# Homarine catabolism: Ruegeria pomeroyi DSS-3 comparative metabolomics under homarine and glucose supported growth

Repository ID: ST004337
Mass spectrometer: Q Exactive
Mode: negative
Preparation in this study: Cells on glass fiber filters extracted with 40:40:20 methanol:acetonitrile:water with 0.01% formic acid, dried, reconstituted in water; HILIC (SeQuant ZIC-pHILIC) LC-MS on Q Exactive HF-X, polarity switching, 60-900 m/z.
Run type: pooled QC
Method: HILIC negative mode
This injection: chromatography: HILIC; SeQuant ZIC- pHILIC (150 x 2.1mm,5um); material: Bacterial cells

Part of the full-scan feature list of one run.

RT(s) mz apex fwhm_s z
407 155.9459 8.1e4 42 -
407 98.0235 7.4e4 12 -
408 96.9761 3.3e5 10 -
410 132.0556 2.9e5 4 -
411 61.0166 6.8e4 2 -
413 96.9761 2.9e5 1 -
414 91.0289 2.0e5 5 -
414 96.9835 8.4e4 3 -
414 61.0006 8.4e4 11 -
414 61.0167 7.2e4 2 -
416 61.0166 6.5e4 1 -
417 109.0394 3.0e5 16 -
417 91.0289 1.9e5 6 1
417 122.0348 6.3e4 4 -
418 96.9761 3.1e5 5 -
418 98.9477 3.2e5 4 -
418 61.0173 7.6e4 1 -
418 66.0084 7.4e4 4 -
419 155.9459 8.3e4 43 -
420 88.0027 6.5e4 75 -
421 98.9477 3.0e5 2 -
423 61.0164 8.9e4 1 -
423 98.9477 3.1e5 1 -
423 61.0170 6.3e4 3 -
424 91.0288 1.8e5 4 -
424 96.9835 8.5e4 18 -
424 214.0800 8.4e4 17 -
424 122.0348 6.2e4 5 -
426 91.0289 1.8e5 5 -
427 98.9477 3.2e5 2 -
428 130.0862 8.1e4 13 -
428 194.9391 1.2e5 90 -
428 61.0163 7.5e4 2 -
429 98.9477 3.1e5 2 -
429 140.9850 1.2e5 41 -
429 61.0164 7.6e4 3 -
433 61.0165 7.7e4 1 -
433 98.9477 3.0e5 3 -
433 109.0394 2.1e5 2 1
433 302.0003 7.7e4 12 -
434 159.0288 1.0e5 13 -
435 98.0235 6.4e4 22 -
435 300.9630 6.6e4 7 -
436 95.9828 7.5e4 10 -
436 128.9927 7.3e4 6 -
436 124.9902 1.1e5 12 -
436 91.0288 1.5e5 2 -
437 151.0615 2.6e5 11 -
437 123.9009 7.2e4 44 -
437 121.0507 7.5e4 6 -
437 100.9843 7.2e4 55 -
439 122.0348 6.3e4 6 -
439 61.0007 7.3e4 7 -
440 162.0411 1.7e5 11 1
441 146.0449 6.9e4 9 -
442 108.0190 4.1e5 1 -
442 186.0776 4.0e5 1 -
442 173.0823 4.0e5 1 -
442 149.0457 3.9e5 2 -
442 98.9477 3.7e5 5 -
442 65.0132 3.7e5 1 -
442 97.0394 3.6e5 1 -
442 111.0551 3.4e5 1 -
442 177.0773 3.4e5 1 -
442 90.0084 3.4e5 1 -
442 172.0619 3.2e5 1 -
442 144.0556 3.2e5 1 -
442 189.0773 3.1e5 1 -
442 98.0235 2.6e5 1 -
442 133.0395 2.3e5 1 -
442 65.9972 2.3e5 1 -
442 96.0554 2.3e5 1 -
442 125.0344 2.2e5 1 -
442 198.0778 2.1e5 1 -
442 111.0187 2.0e5 1 -
442 216.0884 2.0e5 2 -
442 174.0776 2.0e5 2 -
442 127.0501 1.9e5 1 -
442 113.0344 1.9e5 1 -
442 139.0502 1.9e5 1 -
442 93.0081 1.8e5 1 -
442 112.0504 1.8e5 1 -
442 161.0823 1.7e5 2 -
442 162.0775 1.7e5 1 -
442 117.0191 1.7e5 1 -
442 185.0822 1.7e5 1 -
442 173.0459 1.6e5 2 -
442 160.0506 1.6e5 2 -
442 164.0455 1.5e5 1 -
442 201.0773 1.5e5 2 -
442 86.0234 1.5e5 14 -
442 137.0345 1.4e5 1 -
442 165.0772 1.3e5 2 -
442 116.0241 1.3e5 2 -
442 188.0925 1.2e5 1 -
442 69.0081 1.2e5 2 -
442 94.0285 1.2e5 2 -
442 84.0190 1.2e5 1 -
442 99.0187 1.2e5 1 -
442 123.0187 1.1e5 1 -
442 99.0551 1.1e5 2 -
442 143.0348 9.1e4 2 -
442 119.0602 8.6e4 1 -
442 119.0347 8.5e4 2 -
442 114.0184 7.9e4 1 -
442 126.0296 7.3e4 1 -
442 129.0595 6.5e4 1 -
442 85.0394 6.4e4 1 -
442 242.1040 6.4e4 1 -
442 100.0391 6.2e4 1 -
442 74.0235 6.1e4 1 -
442 103.0387 5.9e4 1 -
443 61.0163 1.0e5 1 -
444 61.0006 1.6e5 4 -
444 77.9683 1.3e5 24 -
444 80.9155 1.2e5 2 -
444 61.0168 1.1e5 3 -
444 61.0175 9.1e4 2 -
444 170.9959 8.5e4 16 -
444 84.0078 7.7e4 6 -
444 325.0275 7.2e4 9 -
444 167.0567 6.8e4 24 -
444 232.9242 3.8e5 79 -
444 174.9538 1.6e5 84 -
444 131.0832 1.4e5 6 1
444 156.9431 6.5e4 15 -
444 208.9340 6.3e4 15 -
445 173.9566 2.7e5 89 -
445 121.0507 3.6e5 1 -
445 118.0398 2.5e5 1 -
445 133.0508 2.3e5 1 -
445 131.0351 1.8e5 1 -
445 135.0665 1.5e5 1 -
445 147.0665 1.4e5 1 -
445 175.0615 1.3e5 1 -
445 189.0772 9.1e4 1 -
445 146.0713 8.0e4 1 -
445 161.0454 6.3e4 1 -
445 80.9155 4.1e5 2 -
445 95.9749 7.1e4 16 -
445 115.0326 6.6e4 10 -
446 134.0712 4.1e5 1 -
446 138.0661 3.6e5 1 -
446 108.0191 3.4e5 1 -
446 130.0399 3.4e5 1 -
446 105.0445 3.1e5 1 -
446 65.0132 3.0e5 1 -
446 98.9477 3.0e5 6 -
446 162.0663 2.9e5 1 -
446 110.0347 2.9e5 1 -
446 97.0394 2.9e5 1 -
446 173.0824 2.9e5 1 -
446 146.0713 2.8e5 1 -
446 111.0551 2.8e5 1 -
446 177.0773 2.7e5 1 -
446 186.0777 2.6e5 1 -
446 112.0396 2.5e5 2 -
446 149.0459 2.4e5 2 -
446 189.0773 2.3e5 1 -
446 98.0235 2.2e5 1 -
446 144.0556 2.1e5 1 -
446 172.0619 2.0e5 2 -
446 161.0458 1.9e5 1 -
446 90.0085 1.8e5 2 -
446 96.0554 1.8e5 1 -
446 125.0345 1.8e5 1 -
446 111.0187 1.8e5 1 -
446 84.0190 1.6e5 1 -
446 65.9973 1.6e5 1 -
446 198.0779 1.5e5 2 -
446 113.0344 1.5e5 1 -
446 127.0502 1.4e5 1 -
446 135.0553 1.4e5 2 -
446 162.0776 1.4e5 2 -
446 99.0187 1.4e5 1 -
446 161.0823 1.3e5 2 -
446 160.0506 1.3e5 2 -
446 139.0502 1.3e5 1 -
446 93.0081 1.2e5 1 -
446 164.0456 1.2e5 2 -
446 187.0617 1.2e5 1 -
446 173.0459 1.2e5 2 -
446 94.0285 1.2e5 2 -
446 119.0239 1.1e5 2 -
446 152.0455 1.1e5 1 -
446 96.0078 1.1e5 1 -
446 185.0822 9.9e4 2 -
446 87.0075 9.8e4 1 -
446 69.0081 9.7e4 1 -
446 165.0772 9.7e4 2 -
446 72.9918 9.0e4 2 -
446 126.0297 8.8e4 2 -
446 123.0188 8.8e4 1 -
446 116.0241 8.8e4 2 -
446 137.0345 8.5e4 1 -
446 117.0189 8.4e4 1 -
446 110.0235 8.2e4 2 -
446 210.0779 8.1e4 2 -
446 99.0551 7.6e4 1 -
446 115.0501 7.0e4 2 -
446 183.0668 6.6e4 2 -
446 101.0344 6.1e4 2 -
447 121.0507 2.8e5 1 -
447 122.0348 1.2e5 1 -
447 135.0665 9.3e4 1 -
447 175.0616 8.1e4 1 -
447 202.0726 6.0e4 2 -
448 101.0595 8.4e4 90 -
449 131.0832 1.6e5 9 -
449 140.9181 1.4e5 3 -
452 214.0797 8.5e4 20 -
453 98.9477 2.6e5 1 -
453 61.0164 8.3e4 6 -
453 61.0168 1.6e5 3 -
453 61.0359 6.2e4 4 -
453 147.0665 3.7e5 1 -
453 135.0665 3.5e5 2 -
453 171.0667 3.3e5 1 -
453 122.0347 3.1e5 1 -
453 175.0616 3.0e5 1 -
453 159.0666 3.0e5 1 -
453 157.0509 3.0e5 1 -
453 130.0399 2.9e5 1 -
453 150.0663 2.8e5 1 -
453 92.0241 2.8e5 1 -
453 66.0085 2.6e5 1 -
453 123.0552 2.5e5 1 -
453 105.0445 2.4e5 1 -
453 108.0554 2.3e5 1 -
453 162.0663 2.2e5 1 -
453 124.0504 2.2e5 1 -
453 68.0129 2.1e5 1 -
453 186.0777 2.0e5 1 -
453 146.0713 1.9e5 1 -
453 177.0773 1.9e5 1 -
453 138.0662 1.9e5 1 -
453 95.0238 1.9e5 1 -
453 108.0190 1.8e5 1 -
453 173.0824 1.7e5 1 -
453 160.0619 1.7e5 1 -
453 172.0619 1.7e5 1 -
453 110.0347 1.6e5 2 -
453 149.0458 1.6e5 1 -
453 134.0712 1.4e5 1 -
453 189.0773 1.4e5 1 -
453 144.0556 1.3e5 1 -
453 133.0396 1.3e5 2 -
453 151.0615 1.3e5 1 -
453 90.0085 1.2e5 1 -
453 198.0778 1.2e5 1 -
453 111.0551 1.2e5 1 -
453 119.0238 1.2e5 2 -
453 84.0190 1.1e5 1 -
453 216.0885 1.1e5 2 -
453 160.0507 1.1e5 1 -
453 187.0618 9.9e4 1 -
453 161.0456 9.5e4 2 -
453 125.0344 9.4e4 1 -
453 96.0554 9.3e4 1 -
453 97.0394 9.2e4 2 -
453 137.0346 9.1e4 1 -
453 184.0619 8.4e4 1 -
453 135.0552 8.4e4 2 -
453 161.0823 8.2e4 2 -
453 162.0775 8.1e4 2 -
453 165.0772 8.0e4 1 -
453 173.0459 8.0e4 2 -
453 164.0456 8.0e4 1 -
453 113.0344 8.0e4 1 -
453 152.0454 8.0e4 2 -
453 185.0823 7.7e4 1 -
453 127.0501 7.3e4 1 -
453 98.0347 6.9e4 1 -
453 139.0503 6.6e4 2 -
453 93.0081 6.5e4 2 -
453 86.0234 1.2e5 81 -
454 61.0174 7.1e4 4 -
455 410.8362 8.6e4 8 1
455 330.8612 3.7e5 13 1
455 333.8587 6.6e4 7 -
455 408.8384 6.9e4 8 -
458 214.0799 9.1e4 25 -
459 93.0333 7.4e4 81 -
459 256.8787 1.0e5 43 -
459 303.6809 3.1e5 36 -
459 61.1153 1.1e5 2 -
462 77.9683 1.0e5 6 -
462 299.6849 8.6e4 23 -
463 182.8241 2.2e5 34 -
464 61.0166 2.7e5 3 -
464 214.0809 7.9e4 2 -
464 96.9761 3.9e5 2 -
464 218.8955 1.2e5 20 -
465 121.0507 3.9e5 1 -
465 148.0505 1.9e5 1 -
465 133.0506 1.9e5 1 -
465 147.0665 1.5e5 1 -
465 157.0509 1.4e5 1 -
465 159.0665 1.4e5 1 -
465 175.0616 1.3e5 1 -
465 173.0823 1.0e5 1 -
465 146.0713 7.8e4 1 -
466 61.0173 2.2e5 1 -
466 216.8975 6.9e4 22 -
466 61.0006 1.2e5 24 -
466 220.7662 8.1e4 41 -
466 205.9003 6.1e4 15 -
466 389.6685 6.2e4 16 -
467 130.0399 4.0e5 1 -
467 135.0664 3.8e5 2 -
467 175.0616 3.8e5 1 -
467 159.0666 3.6e5 1 -
467 136.0505 3.3e5 1 -
467 105.0445 3.2e5 1 -
467 150.0662 2.9e5 1 -
467 186.0777 2.8e5 1 -
467 92.0241 2.8e5 1 -
467 123.0552 2.5e5 1 -
467 124.0504 2.3e5 1 -
467 108.0554 2.3e5 2 -
467 66.0085 2.3e5 1 -
467 173.0823 2.2e5 1 -
467 189.0773 2.1e5 1 -
467 172.0619 2.1e5 2 -
467 162.0663 2.1e5 1 -
467 144.0556 2.0e5 1 -
467 95.0238 2.0e5 1 -
467 138.0661 1.8e5 1 -
467 161.0458 1.8e5 3 -
467 146.0713 1.8e5 1 -
467 149.0458 1.8e5 1 -
467 198.0778 1.7e5 2 -
467 177.0772 1.7e5 2 -
467 90.0084 1.7e5 3 -
467 96.9588 1.5e5 1 -
467 134.0712 1.4e5 1 -
467 146.0349 1.4e5 1 -
467 133.0395 1.4e5 1 -
467 108.0191 1.4e5 2 -
467 160.0506 1.3e5 2 -
467 97.0394 1.2e5 1 -
467 190.0727 1.2e5 2 -
467 111.0551 1.1e5 3 -
467 116.0242 1.1e5 1 -
467 137.0345 1.0e5 1 -
467 173.0459 1.0e5 2 -
467 93.0081 9.4e4 1 -
467 164.0456 9.3e4 3 -
467 96.0554 8.7e4 1 -
467 88.0027 8.3e4 53 -
467 125.0344 8.1e4 1 -
467 111.0187 7.9e4 1 -
467 72.9918 7.7e4 1 -
467 188.0928 7.6e4 1 -
467 127.0501 7.4e4 2 -
467 113.0344 6.8e4 2 -
467 94.0285 6.4e4 1 -
467 96.0078 6.3e4 5 -
467 117.0188 5.9e4 1 -
467 119.0602 5.9e4 3 -
467 305.6790 1.5e5 38 -
467 184.8220 1.3e5 36 -
468 167.8506 6.9e4 48 -
469 180.8262 1.2e5 32 -
469 356.8751 1.1e5 16 -
469 220.8935 6.5e4 19 -
469 162.8400 6.1e4 9 -
470 160.8420 1.0e5 15 -
470 61.0172 1.4e5 2 -
470 176.9039 1.0e5 21 -
470 391.6663 6.2e4 19 -
471 61.0166 1.8e5 2 -
471 224.7622 1.2e5 46 -
471 174.9058 9.1e4 21 -
471 301.6829 2.1e5 38 -
471 158.8440 6.5e4 12 -
472 163.0615 3.1e5 1 -
472 148.0505 2.9e5 1 -
472 134.0348 2.7e5 1 -
472 133.0508 2.5e5 1 -
472 131.0352 2.5e5 1 -
472 136.0505 2.5e5 1 -
472 120.0555 2.4e5 1 -
472 147.0665 2.0e5 1 -
472 171.0666 2.0e5 1 -
472 157.0509 2.0e5 1 -
472 122.0348 2.0e5 1 -
472 150.0662 1.9e5 1 -
472 68.0129 1.8e5 1 -
472 159.0666 1.8e5 1 -
472 123.0551 1.7e5 1 -
472 118.0398 1.7e5 1 -
472 124.0504 1.6e5 1 -
472 175.0616 1.4e5 1 -
472 108.0191 1.4e5 1 -
472 173.0823 1.3e5 2 -
472 95.0238 1.3e5 1 -
472 134.0712 1.3e5 2 -
472 108.0554 1.3e5 2 -
472 138.0662 1.3e5 1 -
